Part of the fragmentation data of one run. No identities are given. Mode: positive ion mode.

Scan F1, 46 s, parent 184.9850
161.970: 100 / 179.978: 80 / 184.986: 35 / 163.968: 35 / 143.958: 27 / 98.965: 26 / 159.003: 25 / 178.986: 22 / 88.931: 20 / 143.937: 20 / 118.940: 19 / 179.934: 19 / 180.034: 18 / 161.889: 16

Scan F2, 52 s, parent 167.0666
167.068: 100 / 143.993: 20 / 84.959: 13 / 148.048: 11 / 123.117: 11 / 125.989: 11

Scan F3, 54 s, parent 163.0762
163.078: 100 / 105.036: 23

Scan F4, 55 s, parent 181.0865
181.088: 100 / 159.971: 71 / 95.088: 36 / 151.061: 28 / 97.971: 26 / 165.064: 23

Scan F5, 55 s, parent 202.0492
202.050: 100 / 111.044: 11 / 166.095: 9 / 185.075: 9 / 177.971: 8 / 183.098: 6

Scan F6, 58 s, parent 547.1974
337.103: 100 / 233.073: 19 / 338.106: 19 / 339.112: 10 / 133.970: 4 / 538.511: 3 / 276.962: 3 / 243.034: 3 / 292.995: 2 / 261.104: 2 / 339.060: 2 / 335.132: 2 / 236.084: 2

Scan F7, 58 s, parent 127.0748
99.062: 100 / 84.961: 91 / 100.087: 80 / 109.071: 67

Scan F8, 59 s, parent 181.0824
181.081: 100 / 105.040: 15 / 159.971: 12

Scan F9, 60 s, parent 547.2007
337.103: 100 / 338.098: 15 / 233.081: 15 / 175.034: 3 / 365.130: 3 / 235.000: 3 / 261.110: 3 / 207.035: 3 / 235.070: 2 / 545.044: 2 / 545.139: 2 / 234.051: 2 / 339.093: 2 / 106.039: 2

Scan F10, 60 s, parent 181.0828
181.082: 100 / 159.968: 23 / 139.073: 23 / 163.129: 19 / 113.968: 19 / 163.078: 15

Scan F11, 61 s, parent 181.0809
181.083: 100 / 122.108: 11 / 103.004: 11 / 149.021: 7 / 178.041: 6 / 164.115: 3

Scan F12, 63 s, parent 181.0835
181.083: 100 / 159.968: 14 / 146.048: 8 / 157.972: 6 / 170.961: 5

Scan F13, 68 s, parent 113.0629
113.059: 100 / 106.988: 3

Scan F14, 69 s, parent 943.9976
902.005: 100 / 337.102: 85 / 942.028: 78 / 545.929: 60 / 614.890: 58 / 677.960: 58 / 492.964: 57 / 528.913: 57 / 667.056: 55 / 528.008: 48 / 937.719: 42 / 523.252: 35

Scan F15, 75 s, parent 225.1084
225.110: 100 / 169.020: 30 / 209.065: 22 / 165.086: 21 / 169.083: 19 / 135.012: 17 / 207.131: 11 / 182.024: 8 / 178.052: 6

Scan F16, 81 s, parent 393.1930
233.079: 100 / 234.085: 33 / 234.059: 16 / 377.325: 9 / 261.085: 7 / 245.044: 7 / 183.081: 6 / 167.043: 6 / 149.142: 6 / 183.106: 6 / 222.992: 6 / 332.186: 6 / 250.944: 5 / 199.062: 5

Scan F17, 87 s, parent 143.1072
143.104: 100 / 125.094: 23 / 107.083: 12 / 125.077: 12 / 79.058: 10 / 97.097: 8

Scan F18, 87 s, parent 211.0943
149.061: 100 / 105.031: 46 / 150.065: 29 / 194.097: 25 / 187.973: 17 / 165.132: 7 / 193.113: 7

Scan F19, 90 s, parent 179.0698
179.066: 100 / 105.025: 65 / 143.103: 46 / 117.086: 42 / 146.962: 41

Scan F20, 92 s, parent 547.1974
337.103: 100 / 338.106: 12 / 233.082: 11 / 149.061: 3 / 338.035: 3 / 203.064: 3 / 485.295: 3 / 435.094: 2 / 283.073: 2 / 307.983: 2 / 341.206: 2

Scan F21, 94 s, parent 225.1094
207.131: 100 / 161.965: 70 / 135.089: 40

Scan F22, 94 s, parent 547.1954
337.104: 100 / 338.112: 19 / 233.078: 16 / 339.110: 7 / 338.066: 4 / 233.046: 4 / 407.039: 4 / 325.029: 3 / 453.262: 3 / 407.063: 3 / 337.335: 3 / 255.202: 3 / 336.971: 3 / 229.965: 3

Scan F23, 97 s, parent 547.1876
337.097: 100 / 338.107: 28 / 233.073: 14 / 338.053: 5 / 437.013: 4 / 235.166: 4 / 252.092: 3 / 277.059: 3 / 338.173: 3 / 528.300: 3 / 407.062: 3 / 407.982: 3 / 308.970: 3 / 386.074: 3

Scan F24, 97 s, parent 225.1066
167.096: 100 / 217.018: 66 / 217.084: 30

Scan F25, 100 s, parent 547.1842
337.105: 100 / 338.105: 19 / 233.079: 14 / 337.026: 5 / 336.987: 4 / 339.098: 4 / 338.048: 3 / 149.064: 3 / 389.043: 2 / 234.072: 2 / 499.062: 2 / 233.043: 2 / 233.029: 2 / 400.087: 2

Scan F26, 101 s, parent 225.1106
207.057: 100 / 197.056: 85 / 149.133: 54 / 198.955: 46 / 217.163: 31 / 217.121: 16

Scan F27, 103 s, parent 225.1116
207.120: 100 / 209.131: 90 / 167.094: 82 / 178.050: 70 / 165.099: 60 / 119.050: 56 / 130.954: 51 / 191.099: 48 / 80.943: 45 / 169.972: 27

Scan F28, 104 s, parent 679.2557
365.136: 100 / 337.102: 69 / 366.138: 27 / 338.102: 9 / 367.137: 5 / 366.090: 4 / 317.028: 3 / 365.046: 3 / 395.084: 3 / 325.113: 2 / 369.232: 2

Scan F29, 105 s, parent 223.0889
105.032: 100

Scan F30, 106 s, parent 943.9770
943.983: 100 / 457.048: 7 / 495.315: 7 / 813.031: 6 / 341.844: 6 / 762.969: 6 / 789.991: 6 / 460.927: 6 / 379.005: 5 / 902.051: 5 / 519.088: 5 / 358.009: 4 / 937.734: 4 / 236.970: 3

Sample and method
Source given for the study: environmental samples
Acquired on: maXis
Study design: Soil swabs were collected near human cadavers placed outdoors at three facilities across four seasons to follow metabolite changes during decomposition. Blank swabs and solvent blanks were included.
Treatment: cadaver decomposition
Method: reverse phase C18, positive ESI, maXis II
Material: soil swab near human cadaver
Setting: temperate forest facility
Title: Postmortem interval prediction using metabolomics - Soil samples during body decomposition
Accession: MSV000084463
